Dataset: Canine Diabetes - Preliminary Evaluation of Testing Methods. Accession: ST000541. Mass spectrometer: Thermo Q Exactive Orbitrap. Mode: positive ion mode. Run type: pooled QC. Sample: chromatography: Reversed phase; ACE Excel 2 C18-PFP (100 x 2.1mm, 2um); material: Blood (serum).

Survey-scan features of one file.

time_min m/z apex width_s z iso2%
0.21 107.0854 1.0e5 26 - -
0.22 99.0440 6.7e5 33 - -
0.22 102.0206 1.3e5 21 - -
0.22 124.0390 1.2e5 2 - -
0.22 88.0392 3.1e5 25 - -
0.22 123.0803 1.6e5 31 - -
0.22 117.0909 1.4e5 27 - -
0.22 121.1010 9.9e4 28 - -
0.22 102.0912 4.3e5 34 - -
0.22 123.1167 2.5e5 29 - -
0.22 101.0344 1.3e5 33 - -
0.22 134.0446 1.0e5 33 - -
0.23 117.0545 4.5e5 32 - -
0.23 143.0701 4.2e5 32 - -
0.23 157.0857 3.4e5 32 - -
0.23 103.0752 1.3e5 25 - -
0.23 118.0498 1.3e5 32 - -
0.23 159.1013 1.1e5 30 - -
0.23 186.9558 3.2e5 33 - -
0.23 169.1219 2.1e5 31 - -
0.23 104.0341 1.7e5 32 - -
0.23 199.1687 1.6e5 32 - -
0.24 142.9617 1.2e5 3 - -
0.24 155.1427 1.7e5 29 - -
0.24 114.0549 5.6e5 32 - -
0.24 171.1375 4.7e5 32 - -
0.24 102.0548 3.7e5 33 - -
0.24 155.1063 3.6e5 31 - -
0.24 185.1531 2.9e5 31 - -
0.24 149.0359 1.7e5 22 - -
0.24 145.0856 1.4e5 31 - -
0.24 124.0389 1.2e5 2 - -
0.24 183.1375 1.0e5 31 - -
0.24 137.0959 9.9e4 32 - -
0.25 100.0392 3.2e5 33 - -
0.25 153.0907 2.4e5 32 - -
0.25 130.0497 1.7e5 30 - -
0.25 141.0908 6.7e5 31 - -
0.25 126.0548 1.4e5 30 - -
0.25 131.0701 2.7e5 32 - -
0.25 171.1011 2.2e5 32 - -
0.25 127.0389 1.8e5 31 - -
0.25 125.0233 1.0e5 28 - -
0.26 103.0389 2.6e5 29 - -
0.26 109.0647 1.3e5 31 - -
0.27 155.0701 1.4e5 32 - -
0.27 145.1220 1.0e5 31 - -
0.27 115.0389 3.4e5 29 - -
0.27 124.0391 1.1e5 2 - -
0.28 120.0766 1.8e5 28 - -
0.28 141.0544 1.4e5 30 - -
0.29 185.1167 1.4e5 32 - -
0.29 177.9794 3.7e5 28 - -
0.29 142.9616 1.2e5 3 - -
0.29 200.9718 1.1e5 33 - -
0.29 157.9928 1.1e5 23 - -
0.30 124.0391 1.0e5 17 - -
0.32 171.1487 1.7e5 34 - -
0.33 163.9645 1.2e5 28 - -
0.34 79.5195 1.2e5 13 - -
0.46 142.9616 1.4e5 12 - -
0.52 142.9612 1.4e5 4 - -
0.54 141.9776 1.0e5 21 - -
0.54 167.9767 1.1e5 28 - -
0.55 139.9820 7.2e5 30 - -
0.55 207.9847 4.9e5 2 - -
0.55 179.0602 3.4e5 2 - -
0.55 162.0338 2.6e5 2 - -
0.55 225.9952 2.5e5 2 - -
0.55 152.0132 2.1e5 2 - -
0.55 247.9426 1.7e5 3 - -
0.55 149.0135 1.6e5 2 - -
0.55 165.0447 1.0e5 2 - -
0.55 134.0027 5.8e5 2 - -
0.55 124.0185 5.0e5 2 - -
0.55 222.9601 3.3e5 2 - -
0.55 147.0344 3.1e5 2 - -
0.55 116.9756 3.0e5 2 - -
0.55 171.0341 2.8e5 2 - -
0.55 149.0023 2.6e5 2 - -
0.55 121.0074 2.2e5 2 - -
0.55 181.0101 2.0e5 2 - -
0.55 88.9808 1.9e5 2 - -
0.55 216.0109 1.9e5 2 - -
0.55 201.9913 1.8e5 2 - -
0.55 139.0179 1.6e5 4 - -
0.55 250.9551 1.6e5 2 - -
0.55 202.9794 1.3e5 2 - -
0.55 194.0419 1.3e5 2 - -
0.55 161.9970 1.3e5 2 - -
0.55 212.9636 1.3e5 2 - -
0.55 209.0049 1.3e5 3 - -
0.55 156.9740 1.2e5 2 - -
0.55 139.0292 1.0e5 3 - -
0.55 184.9688 7.6e5 3 - -
0.55 78.9969 7.1e5 3 - -
0.55 106.0078 4.8e5 2 - -
0.55 144.0233 4.5e5 2 - -
0.55 199.0288 2.8e5 2 - -
0.55 119.0395 2.1e5 2 - -
0.55 204.0264 2.1e5 3 - -
0.55 179.9898 1.9e5 3 - -
0.56 116.9661 2.3e5 22 - -
0.57 231.9702 1.7e5 4 - -
0.58 158.9711 1.2e5 4 - -
0.58 79.5195 3.7e5 3 - -
0.58 136.4946 3.0e5 3 - -
0.58 88.5248 2.5e5 3 - -
0.58 128.4868 2.4e5 2 - -
0.58 93.0153 2.3e5 2 - -
0.58 105.4755 2.1e5 2 - -
0.58 111.9946 1.9e5 2 - -
0.58 116.0525 1.8e5 29 - -
0.58 151.9075 1.5e5 2 - -
0.58 208.9543 1.5e5 4 - -
0.58 104.0303 1.4e5 2 - -
0.58 121.4731 1.4e5 2 - -
0.58 123.0400 1.0e5 2 - -
0.58 111.0390 7.5e5 3 - -
0.58 185.0229 7.5e5 3 - -
0.58 97.0284 7.4e5 28 - -
0.58 139.9631 6.4e5 23 - -
0.58 86.9926 5.9e5 2 - -
0.58 130.9936 5.3e5 2 - -
0.58 190.9788 5.2e5 2 - -
0.58 169.0454 4.5e5 2 - -
0.58 148.5022 4.5e5 2 - -
0.58 139.9988 4.4e5 2 - -
0.58 132.9979 3.9e5 2 - -
0.58 222.9289 3.9e5 2 - -
0.58 129.9790 3.8e5 2 - -
0.58 93.9840 3.8e5 2 - -
0.58 228.9070 3.6e5 2 - -
0.58 137.4963 3.2e5 2 - -
0.58 102.5354 3.2e5 3 - -
0.58 192.9757 3.1e5 2 - -
0.58 169.9599 3.1e5 2 - -
0.58 203.0333 2.9e5 3 - -
0.58 232.9276 2.9e5 2 - -
0.58 221.9275 2.9e5 2 - -
0.58 88.9655 2.7e5 2 - -
0.58 153.9077 2.4e5 2 - -
0.58 82.0222 2.3e5 2 - -
0.58 140.9614 2.1e5 3 - -
0.58 114.9812 2.0e5 2 - -
0.58 255.9438 2.0e5 2 - -
0.58 91.5422 1.9e5 2 - -
0.58 152.9065 1.9e5 2 - -
0.58 132.9814 1.9e5 2 - -
0.58 96.4701 1.8e5 2 - -
0.58 187.9865 1.7e5 4 - -
0.58 164.9478 1.7e5 6 - -
0.58 144.9470 1.6e5 2 - -
0.58 123.0134 1.6e5 2 - -
0.58 70.5142 1.6e5 2 - -
0.58 100.9315 1.6e5 16 - -
0.58 312.8593 1.5e5 2 - -
0.58 210.9501 1.4e5 2 - -
0.58 154.4967 1.4e5 2 - -
0.58 199.9963 1.4e5 3 - -
0.58 195.9677 1.4e5 3 - -
0.58 145.9538 1.3e5 27 - -
0.58 240.9396 1.3e5 2 - -
0.58 273.9538 1.3e5 2 - -
0.58 174.0246 1.3e5 2 - -
0.58 163.0028 1.2e5 2 - -
0.58 187.9638 1.2e5 9 - -
0.58 93.5129 1.2e5 2 - -
0.58 239.9376 1.1e5 2 - -
0.58 248.8997 1.1e5 3 - -
0.58 82.0137 1.0e5 2 - -
0.58 208.9891 9.9e4 3 - -
0.59 138.4966 8.2e5 2 - -
0.59 180.9012 7.4e5 2 - -
0.59 151.9494 6.9e5 2 - -
0.59 110.4802 6.9e5 2 - -
0.59 126.9979 6.8e5 3 - -
0.59 97.4702 6.2e5 2 - -
0.59 107.9780 6.1e5 2 - -
0.59 179.9023 5.9e5 2 - -
0.59 96.9708 5.6e5 2 - -
0.59 102.9892 5.6e5 2 - -
0.59 153.9482 4.4e5 2 - -
0.59 156.0137 3.5e5 2 - -
0.59 115.9814 3.1e5 2 - -
0.59 97.5336 3.1e5 2 - -
0.59 83.5358 2.9e5 2 - -
0.59 144.9918 2.8e5 3 - -
0.59 178.9012 2.6e5 2 - -
0.59 140.0293 2.6e5 2 - -
0.59 94.0450 2.5e5 2 - -
0.59 119.4818 2.5e5 2 - -
0.59 220.9284 2.5e5 2 - -
0.59 115.4807 2.4e5 3 - -
0.59 171.9586 2.4e5 2 - -
0.59 214.9168 2.4e5 2 - -
0.59 91.5237 2.4e5 2 - -
0.59 88.4648 2.1e5 2 - -
0.59 100.0244 2.1e5 2 - -
0.59 77.9571 1.6e5 2 - -
